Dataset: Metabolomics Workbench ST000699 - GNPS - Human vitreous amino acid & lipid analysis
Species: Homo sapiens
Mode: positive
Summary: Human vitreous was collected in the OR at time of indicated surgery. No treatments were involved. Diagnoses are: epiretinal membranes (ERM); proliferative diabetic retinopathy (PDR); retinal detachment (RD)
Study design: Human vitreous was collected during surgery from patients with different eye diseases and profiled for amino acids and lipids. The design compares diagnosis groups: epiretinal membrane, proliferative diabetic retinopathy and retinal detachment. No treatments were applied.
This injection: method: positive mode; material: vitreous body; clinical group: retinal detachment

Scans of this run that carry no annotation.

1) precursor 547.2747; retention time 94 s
# Ion m/z,Height [%]
547.2729,100
530.3771,15
442.9773,8
404.2275,5
401.1574,10
390.8433,2
383.1371,12
247.2129,6
177.1145,3
133.0866,1
119.0918,1
119.0847,5
59.0628,20

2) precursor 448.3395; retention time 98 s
# Ion m/z,Height [%]
448.3330,28
431.2133,100
348.7224,17
340.2104,21
225.0436,11
221.1397,5
140.9844,8
133.0862,11

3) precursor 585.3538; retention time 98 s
# Ion m/z,Height [%]
585.3543,100
561.4074,10
523.1494,4
481.1708,1
420.9679,15
415.2230,2
288.9600,2
171.1496,8
113.1001,4
59.0755,3
59.0628,13

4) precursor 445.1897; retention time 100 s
# Ion m/z,Height [%]
445.1897,100
389.1341,35
340.9920,8
333.0700,10
279.1140,3
271.2096,8
231.1687,4
223.0550,11
215.1438,4
205.0449,5
175.0573,6
163.0498,4
147.1140,7

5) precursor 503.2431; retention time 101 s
# Ion m/z,Height [%]
503.2381,100
486.3462,13
420.9808,31
416.2134,8
373.1768,4
338.9452,15
328.2528,15
323.2259,11
133.0687,2
119.0826,14
105.0802,6
105.0702,11
59.0661,8
59.0630,7

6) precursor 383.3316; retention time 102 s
# Ion m/z,Height [%]
383.3306,100
340.9902,2
327.0927,5
323.2104,1
322.9815,5
300.1870,4
282.1804,11
281.1859,1
275.0113,4
256.9634,2
254.9459,3
240.9848,2
218.9394,6
174.9228,1
172.9406,5
149.1355,2
135.1143,2
119.0837,7
105.0729,1
69.0464,2

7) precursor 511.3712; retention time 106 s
# Ion m/z,Height [%]
493.3490,8
185.0768,26
184.0731,100

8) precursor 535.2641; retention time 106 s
# Ion m/z,Height [%]
535.2661,100
518.1998,1
472.8868,3
437.1950,1
435.1687,3
432.9823,1
432.9558,1
414.9787,2
414.9484,15
412.8868,2
274.9885,1
274.9810,2
274.9732,1
256.9626,9
119.0854,1
59.0622,18

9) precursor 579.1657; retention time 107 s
# Ion m/z,Height [%]
579.1693,100
577.4485,9
561.2717,17
549.1571,69
497.1257,3
445.1945,3
433.1746,3
415.0021,4
338.9720,4
335.1733,10
117.0093,15

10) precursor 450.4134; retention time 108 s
# Ion m/z,Height [%]
450.4156,79
433.2127,10
433.1528,100
397.3076,6
377.1601,7
377.0882,9
244.9950,6
147.1149,6
147.0847,5
88.1134,87
59.0628,5

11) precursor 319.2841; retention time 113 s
# Ion m/z,Height [%]
240.9872,69
217.9476,44
214.9534,65
151.0962,100
81.0685,7

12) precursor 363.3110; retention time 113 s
# Ion m/z,Height [%]
328.2556,100
281.1731,26
259.0026,15
258.9129,10
242.9898,27
204.9379,9
202.1556,45
201.1474,27
195.1264,53
177.1124,13
172.9426,12
114.9154,10
89.0629,27
71.0873,11
57.0714,7

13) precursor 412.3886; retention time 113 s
# Ion m/z,Height [%]
412.3853,100
59.0629,96

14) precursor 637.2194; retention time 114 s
# Ion m/z,Height [%]
637.2155,100
533.3510,10
184.0727,32
173.0799,2
104.1126,3
59.0660,17

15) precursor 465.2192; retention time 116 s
# Ion m/z,Height [%]
331.1465,53
313.1372,11
299.1111,12
281.1131,12
259.0114,7
237.1646,23
235.1472,100
223.1490,10
220.1250,34
197.0725,12
195.1181,4
145.0985,7
119.0871,11

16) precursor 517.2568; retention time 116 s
# Ion m/z,Height [%]
458.2937,42
457.2982,8
356.2851,100
356.2459,4
355.2796,76
328.2552,53
327.2480,38
155.1383,8
128.1146,4
119.0873,12
57.0754,6

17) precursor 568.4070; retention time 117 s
# Ion m/z,Height [%]
568.4087,12
510.3546,100
492.3425,6
184.0726,12

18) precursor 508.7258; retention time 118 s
# Ion m/z,Height [%]
490.3247,64
435.1622,100
229.0011,87
184.0663,13

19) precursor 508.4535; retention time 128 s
# Ion m/z,Height [%]
508.4536,6
491.2212,100
435.1589,87
434.1586,25
379.0970,58
378.0946,31
377.0911,8
337.1823,6
323.0338,18
322.0336,13
321.0291,6
147.0198,5
88.1141,5

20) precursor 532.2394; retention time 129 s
# Ion m/z,Height [%]
412.1873,13
411.1784,6
398.2049,11
308.1220,5
307.1216,4
264.1319,5
263.1291,7
134.0679,6
133.0647,15
120.0897,39
119.0865,100

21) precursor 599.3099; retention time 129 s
# Ion m/z,Height [%]
599.3090,100
531.2760,100
411.1854,12
397.2035,15
307.1208,7
263.1300,8
219.1764,15
119.0865,22
69.0466,14

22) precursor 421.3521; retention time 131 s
# Ion m/z,Height [%]
421.3559,100
379.2341,17
361.2295,42
361.2129,11
338.9673,8
338.9460,5
314.0029,16
297.2379,10
275.0137,10
257.0049,37
256.9826,5
239.1467,63
214.9605,13
177.1146,20
133.0841,19
89.0643,17

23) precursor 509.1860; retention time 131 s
# Ion m/z,Height [%]
509.1847,100
492.2234,31
492.1971,2
491.2287,5
491.2066,2
468.1627,1
453.1195,22
436.1644,22
435.1671,6
434.1508,2
397.0624,9
380.1019,18
379.1087,5
379.0914,9
379.0745,1
378.0926,6
335.1804,2
324.0428,5
323.0312,13
321.0396,2
227.0414,4
223.0513,9
215.1416,2
175.0191,3
117.0120,1

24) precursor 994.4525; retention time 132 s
# Ion m/z,Height [%]
994.4499,40
977.4287,11
865.2750,10
506.2426,33
489.2164,100
433.1543,31
377.0938,19

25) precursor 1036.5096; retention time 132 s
# Ion m/z,Height [%]
1036.5087,34
548.2997,45
531.2743,100
397.2018,6

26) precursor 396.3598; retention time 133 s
# Ion m/z,Height [%]
379.3350,9
373.2266,4
355.2184,15
313.2030,39
295.1933,100
197.1271,7
196.1262,7
195.1244,5

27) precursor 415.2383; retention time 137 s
# Ion m/z,Height [%]
415.2404,4
355.2154,30
331.2156,4
313.2043,38
296.1951,6
295.1937,100

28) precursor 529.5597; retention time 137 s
# Ion m/z,Height [%]
473.2274,28
473.2065,56
469.1589,56
455.1974,96
441.2960,27
417.1593,39
409.2698,13
409.2213,39
231.0538,10
161.0708,8
113.1055,7
59.0649,100

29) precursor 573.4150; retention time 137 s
# Ion m/z,Height [%]
573.4175,100
532.1602,5
513.2505,2
513.1943,6
471.1949,31
453.1823,56
412.3512,3
384.3157,10
383.3163,5
317.1852,7
256.9636,5

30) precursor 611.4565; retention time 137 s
# Ion m/z,Height [%]
611.4537,19
569.4373,7
553.2676,6
551.4321,85
373.2322,4
355.2180,12
313.2043,36
295.1934,100

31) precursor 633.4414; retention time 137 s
# Ion m/z,Height [%]
591.4272,20
591.4046,7
573.4144,100
395.2023,5
377.1949,17
355.2812,11

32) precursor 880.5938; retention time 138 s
# Ion m/z,Height [%]
880.5983,29
548.3007,44
531.2714,100
397.2032,13
350.3247,11
333.3011,12
151.1001,5
119.0831,4

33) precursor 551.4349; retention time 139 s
# Ion m/z,Height [%]
551.4283,56
534.2909,100
414.2005,7
413.1905,6
313.2026,16
310.1409,5
309.1338,8
295.1941,51
280.1245,5
279.1220,7
238.1676,13
237.1665,7
133.0646,5
120.0896,12
119.0866,26

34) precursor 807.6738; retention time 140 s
# Ion m/z,Height [%]
807.6807,11
763.3646,57
747.4761,5
747.4297,34
747.3802,100
747.3482,25
649.4461,5
580.2907,18
579.2780,9
569.4404,4
553.2562,35
551.4363,47
551.4122,13
521.3807,8
519.2639,4
519.2318,4
517.4244,8
493.3461,56
337.2362,63
295.1940,57

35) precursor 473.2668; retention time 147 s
# Ion m/z,Height [%]
473.2661,100
413.2123,81
297.1360,27
295.1856,5
241.0660,4
59.0626,28

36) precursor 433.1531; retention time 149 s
# Ion m/z,Height [%]
433.1539,100
416.2264,3
416.2133,6
414.9445,2
377.0896,31
372.9564,2
335.1815,13
321.0264,16
321.0023,1
313.0303,2
310.8965,2
279.1147,10
271.2089,15
263.0544,2
256.9625,3
250.9141,2
244.9980,6
243.1746,4
241.0620,1
223.0513,12
215.1422,7
205.0406,2
197.1361,1
193.0444,2
159.0838,2
147.1266,2
147.1163,5
119.0877,5
83.0527,4

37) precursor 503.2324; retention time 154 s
# Ion m/z,Height [%]
503.2314,83
443.2301,9
433.1647,18
377.0891,100
338.9649,16
321.0305,47
254.9811,4
147.0224,5
147.0167,13
119.0975,6

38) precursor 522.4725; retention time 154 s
# Ion m/z,Height [%]
522.4666,100
505.2323,53
449.1374,11
435.1659,11
379.0951,39
378.2759,8
378.0969,41
361.2045,2
356.2845,10
328.2643,12
323.0256,31
321.0373,14
241.0574,4
88.1252,7
88.1132,50

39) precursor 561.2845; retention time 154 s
# Ion m/z,Height [%]
561.2802,100
501.1067,7
59.0621,5

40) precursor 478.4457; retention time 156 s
# Ion m/z,Height [%]
478.4440,89
461.2784,7
401.2412,9
88.1132,100
